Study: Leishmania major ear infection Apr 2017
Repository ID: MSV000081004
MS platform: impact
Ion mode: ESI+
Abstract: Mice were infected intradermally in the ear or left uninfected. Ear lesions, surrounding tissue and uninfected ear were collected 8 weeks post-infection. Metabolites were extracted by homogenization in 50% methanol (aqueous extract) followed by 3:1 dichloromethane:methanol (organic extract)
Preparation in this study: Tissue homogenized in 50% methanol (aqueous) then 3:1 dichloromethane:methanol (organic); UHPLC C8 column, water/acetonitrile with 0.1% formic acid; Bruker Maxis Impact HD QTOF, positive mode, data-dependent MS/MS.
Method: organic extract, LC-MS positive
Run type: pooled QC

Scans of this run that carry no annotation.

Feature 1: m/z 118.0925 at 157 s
ProductMz | relative abundance
76.9390 | 20
78.9918 | 10
90.0670 | 13
94.9501 | 44
97.0138 | 11
106.0223 | 16
108.0957 | 15
115.0155 | 13
115.9707 | 9
118.0904 | 100

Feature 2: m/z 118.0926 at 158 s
ProductMz | relative abundance
76.9423 | 5
78.9936 | 8
84.0589 | 10
85.9485 | 7
94.9503 | 19
95.9521 | 11
103.9609 | 7
112.9597 | 8
118.0939 | 100

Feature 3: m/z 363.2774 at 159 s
ProductMz | relative abundance
75.0345 | 11
93.0460 | 16
95.0930 | 11
104.9890 | 11
120.9886 | 12
121.0208 | 14
122.0198 | 10
137.0137 | 41
138.9924 | 10
153.0083 | 44
155.0260 | 38
156.9984 | 13
168.9920 | 10
171.0199 | 100
172.0267 | 12
173.0002 | 11
173.0294 | 14
309.0937 | 10

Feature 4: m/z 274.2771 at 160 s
ProductMz | relative abundance
77.0457 | 26
79.0618 | 40
81.0776 | 25
82.0860 | 16
88.0810 | 20
91.0606 | 26
95.0913 | 22
102.9907 | 17
105.0493 | 14
124.9692 | 15
138.9867 | 18
157.0133 | 21
173.0082 | 18
224.2444 | 21
234.9541 | 46
255.2559 | 48
256.2670 | 61
274.2775 | 100

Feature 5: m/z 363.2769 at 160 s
ProductMz | relative abundance
84.0880 | 10
87.1053 | 11
89.0204 | 10
104.9879 | 22
121.0209 | 35
137.0147 | 46
139.0332 | 18
153.0109 | 50
154.0096 | 15
155.0222 | 60
157.0025 | 41
170.9902 | 17
171.0170 | 100
173.0162 | 25
195.1125 | 10
201.0099 | 10
205.0448 | 13
265.0849 | 10

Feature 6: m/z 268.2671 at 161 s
ProductMz | relative abundance
79.0619 | 27
81.0667 | 13
83.0567 | 15
83.0904 | 17
93.0790 | 16
95.0940 | 33
105.0483 | 13
107.0900 | 12
109.0938 | 14
114.9599 | 21
132.9656 | 12
190.9680 | 13
192.9159 | 14
211.9302 | 14
238.2528 | 52
250.2509 | 22
262.9051 | 16
268.2679 | 100

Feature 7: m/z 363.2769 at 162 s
ProductMz | relative abundance
84.9663 | 14
119.0029 | 7
120.0899 | 8
121.0186 | 26
123.0189 | 8
137.0141 | 53
139.0284 | 10
153.0105 | 43
155.0262 | 27
157.0383 | 7
171.0197 | 100
172.0094 | 7
172.9981 | 8
251.1528 | 8
254.8746 | 7
261.0698 | 7
267.1473 | 7
327.8894 | 12

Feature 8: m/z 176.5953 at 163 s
ProductMz | relative abundance
77.0056 | 7
86.0108 | 66
95.0161 | 100
102.0217 | 7
104.0232 | 12
116.9732 | 9
124.0616 | 14
130.0543 | 14
132.9690 | 7
133.0709 | 6
134.9839 | 10
141.0076 | 7
142.0726 | 19
151.0773 | 29
152.9964 | 11
159.0209 | 6
171.0039 | 9
173.0360 | 7

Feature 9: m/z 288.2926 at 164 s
ProductMz | relative abundance
79.0624 | 42
81.0778 | 53
82.0725 | 12
83.0918 | 27
93.0773 | 17
95.0534 | 10
95.0925 | 58
96.0884 | 10
97.1093 | 12
105.0496 | 10
240.2711 | 57
250.2587 | 13
252.2707 | 13
268.2684 | 43
269.2665 | 26
270.2806 | 100
271.2891 | 17
288.2905 | 18

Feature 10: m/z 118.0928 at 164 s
ProductMz | relative abundance
85.9495 | 5
88.9959 | 8
92.9582 | 8
93.9502 | 7
94.0045 | 12
94.9503 | 13
97.0013 | 17
99.0281 | 12
104.0041 | 12
105.0445 | 13
118.0922 | 100

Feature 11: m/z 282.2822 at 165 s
ProductMz | relative abundance
77.0458 | 10
79.0605 | 14
81.0769 | 22
83.0901 | 7
91.0622 | 15
93.0779 | 9
98.1027 | 8
105.0770 | 10
108.0944 | 13
121.0111 | 8
144.0984 | 8
159.1256 | 9
193.9527 | 12
197.9745 | 11
252.2677 | 31
264.2698 | 26
265.2721 | 12
282.2826 | 100

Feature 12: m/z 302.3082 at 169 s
ProductMz | relative abundance
79.0622 | 50
81.0779 | 90
82.0705 | 20
83.0914 | 23
91.0619 | 100
95.0927 | 68
108.0895 | 19
109.1107 | 18
125.0036 | 26
174.9935 | 19
254.2898 | 63
255.2935 | 23
266.2866 | 41
282.2830 | 97
283.2898 | 34
284.2960 | 97
285.3043 | 21
302.3088 | 71
